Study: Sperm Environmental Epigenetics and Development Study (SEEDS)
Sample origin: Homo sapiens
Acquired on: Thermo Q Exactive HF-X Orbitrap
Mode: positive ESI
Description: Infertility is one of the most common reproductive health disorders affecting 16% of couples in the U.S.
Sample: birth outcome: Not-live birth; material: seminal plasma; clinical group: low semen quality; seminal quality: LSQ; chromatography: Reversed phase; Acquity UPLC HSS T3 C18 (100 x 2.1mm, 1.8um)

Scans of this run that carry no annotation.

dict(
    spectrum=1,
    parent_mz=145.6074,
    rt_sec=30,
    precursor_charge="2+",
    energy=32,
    masses=np.array([129.139, 112.112, 100.958, 86.942, 84.960, 84.081, 75.092, 72.081, 58.065]),
    heights=np.array([24, 36, 6, 3, 5, 5, 8, 100, 6])
)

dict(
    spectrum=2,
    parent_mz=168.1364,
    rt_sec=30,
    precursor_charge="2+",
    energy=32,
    masses=np.array([149.961, 146.081, 123.945, 117.935, 112.112, 105.935, 98.097, 89.940, 84.960, 84.081]),
    heights=np.array([71, 22, 18, 21, 34, 100, 28, 16, 29, 21])
)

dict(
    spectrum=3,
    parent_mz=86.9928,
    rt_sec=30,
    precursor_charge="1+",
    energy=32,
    masses=np.array([86.993, 68.982]),
    heights=np.array([32, 100])
)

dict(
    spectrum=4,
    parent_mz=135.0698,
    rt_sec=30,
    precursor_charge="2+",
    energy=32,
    masses=np.array([226.089, 116.986, 98.096, 88.990, 88.952, 84.960, 84.080, 70.980, 70.066, 58.065]),
    heights=np.array([8, 8, 12, 13, 19, 100, 20, 26, 8, 10])
)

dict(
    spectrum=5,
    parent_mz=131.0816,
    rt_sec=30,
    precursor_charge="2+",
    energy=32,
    masses=np.array([129.102, 102.938, 101.563, 91.052, 86.943, 84.960, 84.927, 84.081, 78.560, 64.563]),
    heights=np.array([16, 22, 28, 14, 21, 100, 15, 47, 32, 15])
)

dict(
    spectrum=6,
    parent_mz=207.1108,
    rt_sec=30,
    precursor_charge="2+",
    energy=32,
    masses=np.array([249.141, 221.142, 207.111, 184.108, 130.050, 129.102, 110.072, 102.055, 84.081, 84.044]),
    heights=np.array([19, 17, 26, 25, 41, 17, 100, 41, 65, 49])
)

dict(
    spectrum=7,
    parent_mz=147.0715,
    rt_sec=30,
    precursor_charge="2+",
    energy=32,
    masses=np.array([130.142, 130.087, 124.069, 113.116, 110.071, 101.558, 84.944, 84.081, 73.084, 72.081]),
    heights=np.array([17, 51, 17, 22, 60, 23, 14, 100, 36, 39])
)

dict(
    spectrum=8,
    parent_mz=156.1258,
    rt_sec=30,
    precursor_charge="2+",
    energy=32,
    masses=np.array([133.590, 127.069, 112.113, 112.088, 111.078, 110.072, 104.066, 84.081, 70.065, 60.056]),
    heights=np.array([37, 14, 10, 16, 21, 100, 18, 9, 55, 11])
)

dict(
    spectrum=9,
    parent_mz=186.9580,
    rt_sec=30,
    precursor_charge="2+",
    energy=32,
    masses=np.array([170.081, 158.964, 144.947, 140.951, 126.937, 124.974, 124.958, 112.112, 96.963, 84.081]),
    heights=np.array([8, 5, 6, 6, 8, 5, 5, 17, 15, 100])
)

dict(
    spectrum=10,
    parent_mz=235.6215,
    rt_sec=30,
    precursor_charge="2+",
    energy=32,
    masses=np.array([217.952, 216.951, 198.940, 195.087, 130.105, 129.102, 110.072, 85.085, 84.960, 84.081]),
    heights=np.array([20, 100, 26, 9, 15, 15, 15, 20, 37, 34])
)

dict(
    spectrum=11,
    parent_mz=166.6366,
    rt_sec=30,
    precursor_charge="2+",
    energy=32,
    masses=np.array([149.610, 148.976, 130.965, 129.139, 112.112, 102.970, 86.060, 84.960, 84.081, 84.044]),
    heights=np.array([9, 6, 13, 6, 10, 6, 7, 100, 6, 6])
)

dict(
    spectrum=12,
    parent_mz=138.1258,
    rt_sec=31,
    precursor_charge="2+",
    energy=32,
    masses=np.array([130.086, 121.028, 112.112, 98.096, 96.044, 84.960, 84.081, 84.045, 72.081, 58.065]),
    heights=np.array([37, 16, 51, 48, 29, 22, 100, 47, 30, 49])
)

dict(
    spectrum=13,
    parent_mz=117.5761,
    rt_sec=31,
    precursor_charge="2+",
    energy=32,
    masses=np.array([130.086, 100.112, 84.960, 84.081, 72.081, 71.952, 60.045]),
    heights=np.array([21, 23, 100, 76, 8, 3, 33])
)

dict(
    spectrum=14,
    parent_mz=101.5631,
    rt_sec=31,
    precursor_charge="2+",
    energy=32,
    masses=np.array([112.112, 86.993, 85.089, 84.081, 82.928, 72.081, 71.073, 68.982, 58.065, 57.058]),
    heights=np.array([38, 13, 42, 73, 9, 47, 100, 34, 31, 20])
)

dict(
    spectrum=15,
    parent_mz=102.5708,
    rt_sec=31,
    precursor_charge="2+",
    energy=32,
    masses=np.array([112.112, 85.089, 84.960, 84.081, 72.081, 71.952, 71.073, 58.065]),
    heights=np.array([5, 6, 100, 5, 6, 9, 15, 5])
)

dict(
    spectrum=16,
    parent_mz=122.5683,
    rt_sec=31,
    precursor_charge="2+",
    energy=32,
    masses=np.array([130.087, 95.049, 91.052, 86.992, 85.963, 84.081, 81.070, 78.561, 68.982, 64.563]),
    heights=np.array([24, 77, 23, 22, 20, 100, 14, 13, 22, 15])
)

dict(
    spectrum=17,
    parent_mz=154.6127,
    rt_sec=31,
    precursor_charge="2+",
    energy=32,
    masses=np.array([144.947, 135.945, 126.937, 112.112, 110.072, 98.942, 98.096, 84.081, 82.947, 72.081]),
    heights=np.array([29, 32, 53, 23, 52, 81, 28, 36, 100, 27])
)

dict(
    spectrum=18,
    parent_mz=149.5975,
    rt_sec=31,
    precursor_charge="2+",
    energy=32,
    masses=np.array([290.693, 132.091, 126.595, 123.079, 105.935, 86.943, 86.086, 84.960, 84.081, 83.462]),
    heights=np.array([9, 17, 38, 18, 34, 8, 10, 100, 34, 8])
)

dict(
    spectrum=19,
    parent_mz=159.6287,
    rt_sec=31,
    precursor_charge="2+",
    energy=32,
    masses=np.array([140.952, 126.937, 108.927, 98.942, 96.963, 82.947, 64.937]),
    heights=np.array([24, 9, 7, 9, 100, 13, 4])
)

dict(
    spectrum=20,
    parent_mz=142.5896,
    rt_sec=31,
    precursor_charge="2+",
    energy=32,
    masses=np.array([156.078, 155.094, 130.086, 111.074, 110.071, 100.939, 98.960, 84.944, 84.081, 83.042]),
    heights=np.array([6, 7, 10, 10, 100, 6, 26, 10, 32, 20])
)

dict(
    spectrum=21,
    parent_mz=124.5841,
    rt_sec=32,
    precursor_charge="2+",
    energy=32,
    masses=np.array([147.113, 140.034, 130.087, 88.953, 84.081, 74.060, 56.050, 55.298]),
    heights=np.array([7, 6, 43, 65, 100, 26, 37, 5])
)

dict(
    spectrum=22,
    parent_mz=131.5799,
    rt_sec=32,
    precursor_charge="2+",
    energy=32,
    masses=np.array([129.103, 102.938, 101.563, 91.053, 86.943, 85.084, 84.960, 84.081, 78.560, 64.563]),
    heights=np.array([20, 22, 29, 16, 16, 100, 81, 93, 43, 24])
)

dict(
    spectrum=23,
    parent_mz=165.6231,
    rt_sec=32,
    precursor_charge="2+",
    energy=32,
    masses=np.array([151.009, 132.998, 128.934, 119.019, 112.112, 105.003, 102.959, 98.096, 86.993, 84.081]),
    heights=np.array([44, 98, 43, 100, 67, 41, 51, 38, 45, 38])
)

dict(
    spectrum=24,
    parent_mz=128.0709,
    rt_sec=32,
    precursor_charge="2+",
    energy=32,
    masses=np.array([146.944, 128.070, 112.112, 100.939, 84.944, 84.081, 82.928, 82.065, 72.081, 58.065]),
    heights=np.array([15, 16, 100, 67, 65, 89, 35, 19, 6, 7])
)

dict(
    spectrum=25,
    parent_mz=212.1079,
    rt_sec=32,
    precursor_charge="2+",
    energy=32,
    masses=np.array([195.089, 173.584, 167.093, 156.077, 150.582, 129.138, 112.112, 110.071, 84.960, 84.081]),
    heights=np.array([15, 29, 9, 25, 8, 9, 8, 100, 9, 21])
)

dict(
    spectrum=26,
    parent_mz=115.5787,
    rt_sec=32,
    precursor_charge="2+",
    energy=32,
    masses=np.array([86.993, 84.081, 70.065, 68.982]),
    heights=np.array([5, 3, 100, 7])
)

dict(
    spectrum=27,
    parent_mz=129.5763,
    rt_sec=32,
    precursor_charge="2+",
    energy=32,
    masses=np.array([112.112, 84.081]),
    heights=np.array([17, 100])
)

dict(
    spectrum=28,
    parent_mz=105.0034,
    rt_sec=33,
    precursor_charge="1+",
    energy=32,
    masses=np.array([105.004, 86.993, 68.982]),
    heights=np.array([7, 46, 100])
)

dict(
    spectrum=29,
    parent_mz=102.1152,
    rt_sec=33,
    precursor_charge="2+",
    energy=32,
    masses=np.array([112.113, 85.088, 84.960, 84.927, 84.081, 72.081, 71.952, 71.073, 58.066, 56.965]),
    heights=np.array([5, 5, 100, 3, 26, 5, 9, 12, 4, 3])
)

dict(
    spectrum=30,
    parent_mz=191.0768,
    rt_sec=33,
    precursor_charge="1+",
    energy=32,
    masses=np.array([191.077, 122.924]),
    heights=np.array([100, 2])
)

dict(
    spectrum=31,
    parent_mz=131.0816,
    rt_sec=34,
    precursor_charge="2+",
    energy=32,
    masses=np.array([129.103, 102.937, 101.563, 86.943, 85.085, 84.960, 84.927, 84.081, 78.560, 64.563]),
    heights=np.array([18, 28, 33, 27, 100, 41, 17, 81, 29, 15])
)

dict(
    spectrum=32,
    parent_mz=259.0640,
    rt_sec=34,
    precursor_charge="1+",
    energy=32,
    masses=np.array([191.077, 122.925]),
    heights=np.array([98, 100])
)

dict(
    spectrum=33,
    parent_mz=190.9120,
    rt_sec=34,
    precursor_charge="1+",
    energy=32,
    masses=np.array([122.925]),
    heights=np.array([100])
)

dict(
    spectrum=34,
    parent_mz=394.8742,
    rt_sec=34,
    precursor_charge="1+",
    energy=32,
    masses=np.array([327.045, 274.111, 259.066, 258.899, 191.077, 190.912, 174.938, 122.925, 106.951]),
    heights=np.array([5, 3, 5, 5, 100, 10, 5, 99, 9])
)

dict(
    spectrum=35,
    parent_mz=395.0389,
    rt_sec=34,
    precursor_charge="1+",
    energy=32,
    masses=np.array([327.042, 259.064, 258.900, 191.077, 190.912, 174.939, 122.925, 106.951]),
    heights=np.array([5, 5, 5, 100, 12, 4, 98, 7])
)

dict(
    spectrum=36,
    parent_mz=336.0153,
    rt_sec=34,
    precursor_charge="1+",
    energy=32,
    masses=np.array([200.041]),
    heights=np.array([100])
)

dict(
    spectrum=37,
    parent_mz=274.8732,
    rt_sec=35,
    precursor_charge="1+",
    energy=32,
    masses=np.array([207.051, 191.076, 190.913, 129.102, 122.925, 84.081]),
    heights=np.array([58, 8, 3, 3, 100, 7])
)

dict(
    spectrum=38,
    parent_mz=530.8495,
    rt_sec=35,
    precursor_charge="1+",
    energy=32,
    masses=np.array([327.051, 325.999, 259.064, 258.899, 242.926, 191.077, 190.912, 174.938, 122.925, 106.951]),
    heights=np.array([25, 6, 7, 16, 10, 100, 5, 5, 31, 6])
)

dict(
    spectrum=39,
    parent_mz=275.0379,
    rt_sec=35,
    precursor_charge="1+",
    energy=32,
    masses=np.array([207.971, 207.051, 191.077, 190.912, 129.102, 122.925, 84.081]),
    heights=np.array([4, 65, 9, 4, 5, 100, 10])
)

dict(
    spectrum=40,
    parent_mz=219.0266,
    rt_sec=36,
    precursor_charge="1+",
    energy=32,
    masses=np.array([202.057, 177.061, 159.051, 90.977, 86.993, 82.945, 62.982]),
    heights=np.array([7, 54, 100, 14, 8, 48, 10])
)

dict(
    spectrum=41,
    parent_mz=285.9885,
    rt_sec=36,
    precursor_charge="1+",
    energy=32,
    masses=np.array([180.904, 169.986, 165.988, 150.014, 120.003, 111.075, 110.072]),
    heights=np.array([94, 10, 8, 100, 12, 4, 7])
)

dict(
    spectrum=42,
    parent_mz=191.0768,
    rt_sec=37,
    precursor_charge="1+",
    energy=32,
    masses=np.array([191.076, 174.059, 173.030, 157.033, 111.027, 110.023, 62.982]),
    heights=np.array([54, 6, 100, 23, 15, 9, 12])
)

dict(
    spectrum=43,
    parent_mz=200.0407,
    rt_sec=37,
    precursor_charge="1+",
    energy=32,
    masses=np.array([200.040, 62.982]),
    heights=np.array([100, 3])
)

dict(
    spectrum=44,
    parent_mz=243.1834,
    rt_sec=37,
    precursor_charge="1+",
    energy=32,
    masses=np.array([104.107]),
    heights=np.array([100])
)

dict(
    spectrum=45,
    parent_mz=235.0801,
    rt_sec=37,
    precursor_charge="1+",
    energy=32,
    masses=np.array([235.078, 195.091, 84.081, 60.044]),
    heights=np.array([100, 37, 44, 47])
)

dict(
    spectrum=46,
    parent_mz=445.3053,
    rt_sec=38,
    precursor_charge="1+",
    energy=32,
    masses=np.array([185.215, 104.107, 65.735]),
    heights=np.array([3, 100, 4])
)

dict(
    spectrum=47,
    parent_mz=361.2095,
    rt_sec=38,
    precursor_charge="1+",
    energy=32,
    masses=np.array([104.107]),
    heights=np.array([100])
)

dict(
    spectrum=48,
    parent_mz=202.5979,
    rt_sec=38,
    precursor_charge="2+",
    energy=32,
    masses=np.array([185.055, 175.119, 156.065, 150.019, 130.050, 129.138, 112.112, 112.087, 101.024, 97.028]),
    heights=np.array([43, 64, 42, 72, 48, 100, 56, 63, 47, 41])
)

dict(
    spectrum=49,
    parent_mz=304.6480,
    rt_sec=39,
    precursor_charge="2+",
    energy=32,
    masses=np.array([378.198, 304.649, 231.097, 216.134, 203.103, 140.071, 129.102, 84.081, 84.044, 74.060]),
    heights=np.array([37, 16, 16, 24, 47, 19, 100, 31, 24, 61])
)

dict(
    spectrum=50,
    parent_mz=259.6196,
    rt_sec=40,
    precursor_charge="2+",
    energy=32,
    masses=np.array([185.076, 184.073, 173.021, 125.000, 106.050, 105.111, 104.107, 98.984, 88.039, 87.100]),
    heights=np.array([9, 5, 11, 14, 6, 100, 79, 8, 12, 5])
)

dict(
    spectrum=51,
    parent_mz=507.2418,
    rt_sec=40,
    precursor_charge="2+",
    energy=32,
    masses=np.array([647.347, 507.242, 498.734, 498.237, 443.191, 392.707, 253.094, 129.102, 110.071, 84.081]),
    heights=np.array([11, 100, 15, 9, 7, 22, 7, 17, 40, 9])
)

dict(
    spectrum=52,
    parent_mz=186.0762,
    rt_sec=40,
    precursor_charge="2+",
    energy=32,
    masses=np.array([186.076, 168.066, 144.066, 138.055, 127.038, 126.055, 98.060, 97.028, 96.044, 60.045]),
    heights=np.array([50, 22, 88, 100, 8, 50, 21, 9, 17, 10])
)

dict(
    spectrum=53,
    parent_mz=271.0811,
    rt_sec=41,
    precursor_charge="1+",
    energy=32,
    masses=np.array([271.080, 241.070, 193.049, 181.050, 127.039, 109.028, 99.044, 97.029, 81.033, 69.034]),
    heights=np.array([100, 42, 39, 33, 79, 54, 53, 63, 39, 30])
)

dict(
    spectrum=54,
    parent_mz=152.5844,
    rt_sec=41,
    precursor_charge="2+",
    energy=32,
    masses=np.array([175.119, 129.582, 121.068, 116.071, 112.087, 85.028, 84.044, 70.065, 60.056, 56.050]),
    heights=np.array([100, 18, 26, 18, 15, 13, 87, 19, 13, 15])
)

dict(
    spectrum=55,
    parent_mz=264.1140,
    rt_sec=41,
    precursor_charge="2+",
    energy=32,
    masses=np.array([246.098, 225.590, 186.076, 174.075, 156.065, 144.066, 133.080, 132.078, 102.055, 88.039]),
    heights=np.array([57, 22, 100, 17, 21, 43, 31, 38, 23, 19])
)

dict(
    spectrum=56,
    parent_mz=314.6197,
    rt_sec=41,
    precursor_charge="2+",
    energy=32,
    masses=np.array([404.216, 340.188, 284.669, 282.806, 282.472, 133.061, 110.071, 88.039, 84.081, 84.044]),
    heights=np.array([24, 36, 26, 29, 51, 34, 98, 100, 30, 60])
)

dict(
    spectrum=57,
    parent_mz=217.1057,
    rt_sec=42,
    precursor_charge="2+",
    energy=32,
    masses=np.array([304.161, 287.150, 286.151, 199.095, 175.119, 143.579, 116.071, 102.055, 84.044, 70.065]),
    heights=np.array([20, 5, 43, 18, 26, 5, 8, 8, 100, 6])
)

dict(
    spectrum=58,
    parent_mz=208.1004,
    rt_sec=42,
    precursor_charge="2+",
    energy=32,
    masses=np.array([304.161, 287.150, 286.151, 199.095, 175.119, 154.061, 143.579, 116.071, 84.044, 70.065]),
    heights=np.array([12, 5, 33, 5, 23, 5, 5, 9, 100, 7])
)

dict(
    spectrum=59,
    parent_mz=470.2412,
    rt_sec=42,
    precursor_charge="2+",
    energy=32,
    masses=np.array([568.335, 470.242, 431.271, 404.221, 244.094, 133.061, 129.102, 110.072, 88.039, 84.045]),
    heights=np.array([10, 100, 13, 9, 8, 20, 8, 20, 8, 10])
)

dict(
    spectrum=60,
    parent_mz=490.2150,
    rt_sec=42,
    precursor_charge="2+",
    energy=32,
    masses=np.array([490.215, 416.688, 276.156, 244.093, 195.088, 133.061, 129.102, 110.071, 88.039, 84.081]),
    heights=np.array([100, 16, 11, 11, 15, 25, 23, 39, 12, 21])
)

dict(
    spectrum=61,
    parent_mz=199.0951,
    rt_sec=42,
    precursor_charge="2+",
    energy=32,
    masses=np.array([287.154, 286.151, 269.124, 227.102, 175.119, 154.062, 116.071, 112.087, 84.044, 70.065]),
    heights=np.array([6, 47, 5, 6, 5, 7, 11, 6, 100, 8])
)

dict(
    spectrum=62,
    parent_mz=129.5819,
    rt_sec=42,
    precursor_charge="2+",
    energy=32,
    masses=np.array([85.029, 84.081, 84.044, 83.060, 70.065]),
    heights=np.array([3, 12, 100, 28, 4])
)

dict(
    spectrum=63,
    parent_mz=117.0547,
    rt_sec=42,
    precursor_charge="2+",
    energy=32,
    masses=np.array([117.054, 100.112, 99.044, 73.028, 72.081, 71.069, 71.049, 70.065, 69.034, 59.073]),
    heights=np.array([47, 51, 33, 90, 68, 75, 53, 46, 100, 61])
)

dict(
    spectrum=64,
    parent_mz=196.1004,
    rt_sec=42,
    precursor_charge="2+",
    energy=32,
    masses=np.array([168.065, 164.584, 155.579, 150.055, 141.582, 140.070, 122.060, 98.066, 94.065, 84.044]),
    heights=np.array([45, 7, 13, 100, 19, 11, 43, 8, 7, 23])
)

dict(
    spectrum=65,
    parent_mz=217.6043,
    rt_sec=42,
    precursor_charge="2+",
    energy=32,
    masses=np.array([304.161, 287.151, 286.151, 199.095, 175.119, 143.580, 116.070, 102.055, 84.044, 70.065]),
    heights=np.array([20, 7, 43, 13, 26, 5, 9, 8, 100, 6])
)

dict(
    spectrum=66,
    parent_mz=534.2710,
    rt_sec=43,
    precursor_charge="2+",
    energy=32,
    masses=np.array([568.331, 526.258, 525.760, 525.267, 431.272, 226.082, 175.119, 110.071, 101.071, 84.044]),
    heights=np.array([16, 33, 100, 51, 22, 16, 15, 36, 23, 30])
)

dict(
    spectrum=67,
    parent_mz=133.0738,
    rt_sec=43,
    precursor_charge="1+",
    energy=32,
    masses=np.array([115.069, 91.059, 90.055, 88.059]),
    heights=np.array([5, 100, 54, 4])
)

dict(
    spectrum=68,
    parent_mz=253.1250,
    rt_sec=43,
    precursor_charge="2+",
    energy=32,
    masses=np.array([387.187, 236.122, 235.119, 156.077, 138.066, 116.071, 111.075, 110.071, 84.044, 74.060]),
    heights=np.array([4, 9, 75, 19, 8, 13, 5, 100, 4, 6])
)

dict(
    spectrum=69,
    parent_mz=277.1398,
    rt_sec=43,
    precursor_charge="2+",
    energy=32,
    masses=np.array([195.087, 148.080, 147.077, 131.053, 130.050, 129.102, 110.071, 85.048, 84.081, 84.044]),
    heights=np.array([11, 83, 84, 91, 100, 21, 42, 18, 25, 49])
)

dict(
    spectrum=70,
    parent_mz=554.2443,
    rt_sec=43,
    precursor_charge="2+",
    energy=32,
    masses=np.array([554.245, 546.233, 545.734, 545.240, 195.087, 129.102, 110.071, 101.071, 84.081, 84.044]),
    heights=np.array([72, 37, 100, 46, 24, 41, 68, 21, 35, 30])
)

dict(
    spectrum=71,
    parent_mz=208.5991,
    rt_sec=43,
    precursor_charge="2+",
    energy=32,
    masses=np.array([304.160, 287.148, 286.151, 227.103, 190.108, 175.119, 172.097, 116.071, 84.044, 70.065]),
    heights=np.array([14, 7, 32, 5, 12, 22, 7, 10, 100, 8])
)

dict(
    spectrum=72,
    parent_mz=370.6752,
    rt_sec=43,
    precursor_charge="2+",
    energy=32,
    masses=np.array([364.162, 195.087, 181.061, 132.077, 129.102, 110.071, 102.055, 101.071, 84.081, 84.044]),
    heights=np.array([27, 22, 22, 25, 31, 89, 21, 20, 42, 100])
)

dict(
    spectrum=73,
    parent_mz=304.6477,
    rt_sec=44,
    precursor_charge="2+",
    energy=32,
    masses=np.array([286.151, 230.114, 175.119, 129.102, 119.082, 116.071, 84.081, 84.044, 74.060, 70.065]),
    heights=np.array([22, 49, 100, 21, 36, 22, 26, 24, 44, 21])
)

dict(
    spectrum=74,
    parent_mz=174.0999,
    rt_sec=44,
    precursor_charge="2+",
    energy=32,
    masses=np.array([142.584, 128.071, 120.083, 119.581, 116.071, 110.060, 105.584, 84.081, 84.045, 70.065]),
    heights=np.array([26, 9, 10, 100, 13, 11, 20, 47, 24, 10])
)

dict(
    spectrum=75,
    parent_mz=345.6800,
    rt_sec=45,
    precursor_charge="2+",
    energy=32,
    masses=np.array([345.680, 323.666, 230.635, 203.103, 175.119, 166.114, 112.087, 84.045, 74.060, 70.065]),
    heights=np.array([100, 7, 17, 7, 16, 14, 8, 7, 16, 13])
)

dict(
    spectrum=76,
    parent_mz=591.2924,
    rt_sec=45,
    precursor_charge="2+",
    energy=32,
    masses=np.array([591.294, 582.780, 568.332, 431.273, 243.109, 226.082, 132.077, 110.072, 87.055, 84.044]),
    heights=np.array([100, 12, 7, 8, 6, 8, 13, 15, 7, 8])
)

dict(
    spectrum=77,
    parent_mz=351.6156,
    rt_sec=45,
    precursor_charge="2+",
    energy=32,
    masses=np.array([241.573, 241.071, 232.066, 223.060, 200.022, 193.050, 190.547, 184.044, 181.049, 126.055]),
    heights=np.array([14, 100, 32, 7, 10, 32, 13, 16, 14, 14])
)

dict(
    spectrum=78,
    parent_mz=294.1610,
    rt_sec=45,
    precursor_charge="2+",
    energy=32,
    masses=np.array([348.187, 294.162, 240.135, 223.107, 222.126, 147.113, 130.086, 129.102, 84.081, 84.044]),
    heights=np.array([26, 100, 11, 7, 7, 14, 14, 82, 64, 12])
)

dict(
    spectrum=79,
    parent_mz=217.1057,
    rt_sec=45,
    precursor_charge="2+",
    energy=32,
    masses=np.array([304.161, 286.151, 199.100, 175.119, 116.071, 106.050, 102.055, 84.081, 84.044, 70.065]),
    heights=np.array([17, 37, 14, 25, 8, 32, 9, 6, 100, 6])
)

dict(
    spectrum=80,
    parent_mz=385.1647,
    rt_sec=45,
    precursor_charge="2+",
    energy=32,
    masses=np.array([527.222, 368.139, 367.645, 267.111, 156.077, 132.077, 110.072, 88.039, 87.055, 84.045]),
    heights=np.array([28, 32, 28, 27, 99, 51, 100, 47, 51, 35])
)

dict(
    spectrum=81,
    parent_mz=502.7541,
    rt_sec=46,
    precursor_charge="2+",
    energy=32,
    masses=np.array([502.755, 494.250, 493.749, 234.109, 186.123, 147.077, 130.050, 129.102, 84.081, 84.045]),
    heights=np.array([78, 31, 74, 15, 16, 23, 15, 100, 41, 18])
)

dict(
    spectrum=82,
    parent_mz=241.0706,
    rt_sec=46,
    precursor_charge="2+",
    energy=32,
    masses=np.array([195.077, 130.050, 84.044]),
    heights=np.array([3, 65, 100])
)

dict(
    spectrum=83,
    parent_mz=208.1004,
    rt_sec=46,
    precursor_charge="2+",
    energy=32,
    masses=np.array([286.151, 190.108, 175.120, 172.097, 128.071, 116.071, 104.071, 86.060, 84.045, 62.060]),
    heights=np.array([32, 28, 22, 31, 21, 14, 15, 15, 100, 46])
)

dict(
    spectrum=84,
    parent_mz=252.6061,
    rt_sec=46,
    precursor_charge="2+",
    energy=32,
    masses=np.array([243.108, 235.119, 234.098, 216.088, 198.087, 156.077, 130.051, 116.071, 110.072, 84.045]),
    heights=np.array([9, 92, 15, 9, 16, 21, 9, 13, 100, 18])
)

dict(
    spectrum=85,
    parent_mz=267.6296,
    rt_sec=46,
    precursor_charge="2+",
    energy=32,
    masses=np.array([433.205, 304.161, 250.101, 249.098, 221.103, 176.082, 156.077, 110.071, 84.045, 74.060]),
    heights=np.array([14, 21, 14, 100, 70, 29, 57, 66, 26, 22])
)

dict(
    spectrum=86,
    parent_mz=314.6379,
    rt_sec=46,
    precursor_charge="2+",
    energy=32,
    masses=np.array([368.156, 276.112, 267.601, 249.097, 221.103, 133.061, 110.071, 88.039, 84.044, 70.029]),
    heights=np.array([22, 33, 27, 29, 30, 56, 87, 100, 45, 21])
)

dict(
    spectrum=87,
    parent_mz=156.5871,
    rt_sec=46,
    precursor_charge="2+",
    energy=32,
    masses=np.array([213.098, 111.075, 110.071, 110.025, 95.060, 72.081, 55.055]),
    heights=np.array([7, 6, 100, 4, 4, 16, 3])
)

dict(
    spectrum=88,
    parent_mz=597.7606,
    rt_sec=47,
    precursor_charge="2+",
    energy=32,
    masses=np.array([597.761, 588.755, 524.235, 276.155, 216.098, 195.087, 129.102, 110.071, 105.066, 84.081]),
    heights=np.array([100, 7, 9, 8, 11, 10, 12, 22, 21, 9])
)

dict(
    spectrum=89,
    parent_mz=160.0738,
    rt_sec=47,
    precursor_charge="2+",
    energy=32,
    masses=np.array([156.077, 147.044, 136.075, 130.555, 110.072, 107.552, 101.060, 83.049, 60.081, 55.055]),
    heights=np.array([5, 4, 5, 8, 12, 3, 100, 10, 46, 12])
)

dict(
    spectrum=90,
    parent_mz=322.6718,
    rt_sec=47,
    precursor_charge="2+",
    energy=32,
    masses=np.array([405.209, 322.672, 314.158, 276.019, 240.134, 222.126, 216.135, 215.995, 129.102, 84.081]),
    heights=np.array([15, 74, 7, 6, 10, 6, 6, 7, 100, 42])
)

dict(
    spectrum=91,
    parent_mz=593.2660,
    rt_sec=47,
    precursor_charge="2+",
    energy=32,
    masses=np.array([593.268, 584.757, 584.268, 535.757, 529.215, 518.308, 385.700, 159.077, 110.071, 87.055]),
    heights=np.array([100, 8, 8, 5, 7, 5, 7, 10, 20, 5])
)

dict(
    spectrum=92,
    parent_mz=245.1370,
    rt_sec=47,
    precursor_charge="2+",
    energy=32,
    masses=np.array([373.171, 372.189, 240.135, 239.152, 227.071, 129.102, 104.107, 84.081, 84.044, 72.081]),
    heights=np.array([17, 12, 17, 13, 100, 47, 13, 20, 17, 83])
)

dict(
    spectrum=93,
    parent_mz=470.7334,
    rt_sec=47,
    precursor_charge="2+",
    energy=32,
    masses=np.array([568.328, 470.737, 431.275, 404.215, 244.094, 133.061, 129.102, 110.071, 88.039, 84.044]),
    heights=np.array([17, 100, 20, 12, 16, 35, 16, 42, 13, 14])
)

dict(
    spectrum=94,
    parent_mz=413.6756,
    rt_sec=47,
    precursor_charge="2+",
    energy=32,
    masses=np.array([584.241, 396.653, 396.155, 226.084, 213.098, 132.077, 110.072, 88.040, 87.055, 84.044]),
    heights=np.array([27, 38, 36, 29, 50, 48, 100, 46, 42, 38])
)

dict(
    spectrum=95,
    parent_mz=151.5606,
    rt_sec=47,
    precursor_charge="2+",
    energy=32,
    masses=np.array([132.958, 130.555, 118.943, 110.072, 107.552, 104.963, 90.948, 88.968, 74.953, 72.937]),
    heights=np.array([29, 34, 37, 56, 26, 100, 28, 53, 39, 39])
)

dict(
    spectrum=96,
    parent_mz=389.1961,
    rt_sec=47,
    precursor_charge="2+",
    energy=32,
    masses=np.array([389.196, 230.634, 204.135, 175.119, 166.113, 116.071, 112.087, 84.044, 70.065, 60.044]),
    heights=np.array([100, 7, 8, 11, 10, 9, 7, 9, 9, 7])
)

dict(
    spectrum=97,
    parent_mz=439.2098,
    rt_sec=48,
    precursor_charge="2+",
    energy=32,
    masses=np.array([557.277, 421.688, 421.184, 355.125, 216.098, 197.103, 130.050, 106.050, 101.071, 84.044]),
    heights=np.array([42, 47, 41, 37, 36, 36, 41, 83, 45, 100])
)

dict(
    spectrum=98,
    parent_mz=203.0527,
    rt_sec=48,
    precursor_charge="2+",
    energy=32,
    masses=np.array([203.053, 144.065, 140.070, 138.055, 129.139, 126.055, 116.071, 115.070, 112.112, 84.045]),
    heights=np.array([100, 5, 9, 7, 20, 11, 4, 7, 13, 8])
)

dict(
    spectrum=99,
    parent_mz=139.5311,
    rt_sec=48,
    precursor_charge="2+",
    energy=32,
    masses=np.array([122.060, 112.076, 98.976, 98.061, 97.048, 96.045, 94.065, 83.069, 70.037, 69.034]),
    heights=np.array([9, 25, 15, 14, 100, 45, 10, 10, 21, 20])
)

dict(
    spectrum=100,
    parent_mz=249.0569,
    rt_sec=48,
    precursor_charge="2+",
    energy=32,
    masses=np.array([232.082, 231.098, 186.076, 185.092, 148.061, 130.050, 120.066, 102.055, 84.045, 74.060]),
    heights=np.array([9, 23, 12, 5, 6, 17, 100, 28, 22, 30])
)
